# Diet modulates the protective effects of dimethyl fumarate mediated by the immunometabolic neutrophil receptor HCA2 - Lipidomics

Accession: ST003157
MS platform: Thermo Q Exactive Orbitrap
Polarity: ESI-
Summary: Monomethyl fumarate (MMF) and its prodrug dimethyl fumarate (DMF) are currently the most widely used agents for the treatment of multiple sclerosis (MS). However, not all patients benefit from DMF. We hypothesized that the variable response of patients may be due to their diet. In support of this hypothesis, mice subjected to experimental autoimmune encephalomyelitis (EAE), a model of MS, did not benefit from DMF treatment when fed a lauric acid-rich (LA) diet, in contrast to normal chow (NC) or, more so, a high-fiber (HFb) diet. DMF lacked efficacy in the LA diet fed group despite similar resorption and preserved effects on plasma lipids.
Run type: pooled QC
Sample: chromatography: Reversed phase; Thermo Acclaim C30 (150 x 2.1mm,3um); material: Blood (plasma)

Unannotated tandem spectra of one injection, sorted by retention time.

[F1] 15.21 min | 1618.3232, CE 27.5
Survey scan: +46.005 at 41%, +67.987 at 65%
#mass | rel. int. %
237.885 | 16.0
281.420 | 17.4
364.758 | 15.7
379.403 | 17.0
477.698 | 19.0
558.419 | 18.1
771.638 | 100.0
772.644 | 52.7
925.363 | 19.4
1066.136 | 28.5
1108.601 | 24.3
1262.840 | 21.9
1504.405 | 23.4
1609.472 | 29.7

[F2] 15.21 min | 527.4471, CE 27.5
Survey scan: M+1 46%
#mass | rel. int. %
85.980 | 0.5
91.972 | 1.3
91.978 | 1.9
527.447 | 100.0

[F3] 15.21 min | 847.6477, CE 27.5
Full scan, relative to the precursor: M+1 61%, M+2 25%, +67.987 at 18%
#mass | rel. int. %
68.942 | 22.1
69.015 | 18.7
75.945 | 23.9
77.112 | 24.0
91.971 | 49.4
91.978 | 100.0
168.046 | 24.3
468.303 | 26.9
567.077 | 25.4
608.611 | 28.2
797.658 | 36.3

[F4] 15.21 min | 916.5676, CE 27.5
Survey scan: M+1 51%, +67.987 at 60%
#mass | rel. int. %
91.973 | 30.1
91.979 | 17.6
95.075 | 7.6
150.175 | 8.1
303.233 | 100.0
449.476 | 8.0
494.362 | 17.8
780.595 | 13.9
828.575 | 8.6

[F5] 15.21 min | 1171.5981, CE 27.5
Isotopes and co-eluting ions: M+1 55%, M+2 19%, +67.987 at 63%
#mass | rel. int. %
91.972 | 28.9
91.978 | 57.2
112.987 | 100.0
180.975 | 24.6
214.784 | 14.9
232.202 | 13.2
248.961 | 28.7
316.948 | 13.7
513.512 | 14.2
566.598 | 15.9
962.441 | 19.8

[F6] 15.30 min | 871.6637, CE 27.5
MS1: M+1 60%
#mass | rel. int. %
61.988 | 100.0
91.974 | 11.0
130.978 | 2.6
170.048 | 3.0
441.493 | 3.3
514.840 | 3.6
797.656 | 5.3

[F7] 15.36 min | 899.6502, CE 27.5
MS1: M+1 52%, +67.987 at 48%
#mass | rel. int. %
70.033 | 3.8
89.025 | 7.4
91.972 | 7.6
91.978 | 14.4
101.004 | 4.0
112.987 | 100.0
329.307 | 4.2
457.741 | 4.0
551.637 | 4.4
715.237 | 5.0
725.302 | 4.7
771.640 | 15.9

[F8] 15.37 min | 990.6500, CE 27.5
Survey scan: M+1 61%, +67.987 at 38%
#mass | rel. int. %
91.975 | 100.0
112.988 | 60.3
200.768 | 19.4
222.921 | 15.8
278.295 | 24.0
370.217 | 16.9
524.487 | 21.2

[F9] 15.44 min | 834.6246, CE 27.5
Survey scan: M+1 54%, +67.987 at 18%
#mass | rel. int. %
63.074 | 5.1
91.972 | 12.5
91.978 | 18.9
247.904 | 7.8
283.265 | 100.0
502.363 | 6.9
774.637 | 9.6

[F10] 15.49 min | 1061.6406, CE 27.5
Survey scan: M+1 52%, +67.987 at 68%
#mass | rel. int. %
91.975 | 25.0
112.987 | 100.0
125.043 | 5.1
180.974 | 9.4
221.139 | 4.6
221.814 | 5.2
567.987 | 4.8
647.330 | 6.1
844.057 | 5.1
936.429 | 5.8

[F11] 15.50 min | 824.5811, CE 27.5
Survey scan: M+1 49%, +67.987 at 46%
#mass | rel. int. %
80.884 | 3.6
91.974 | 22.7
178.068 | 4.5
199.032 | 3.5
274.272 | 3.7
279.233 | 100.0
283.928 | 4.0
339.888 | 4.1
494.363 | 5.1
756.592 | 9.0

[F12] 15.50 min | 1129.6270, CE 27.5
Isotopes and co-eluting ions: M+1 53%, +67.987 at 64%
#mass | rel. int. %
91.971 | 9.2
91.977 | 32.0
112.987 | 100.0
180.974 | 22.3
184.879 | 6.9
187.800 | 7.4
248.962 | 18.6
279.179 | 7.5
374.833 | 7.2
395.067 | 7.3
698.519 | 8.0
932.567 | 7.8
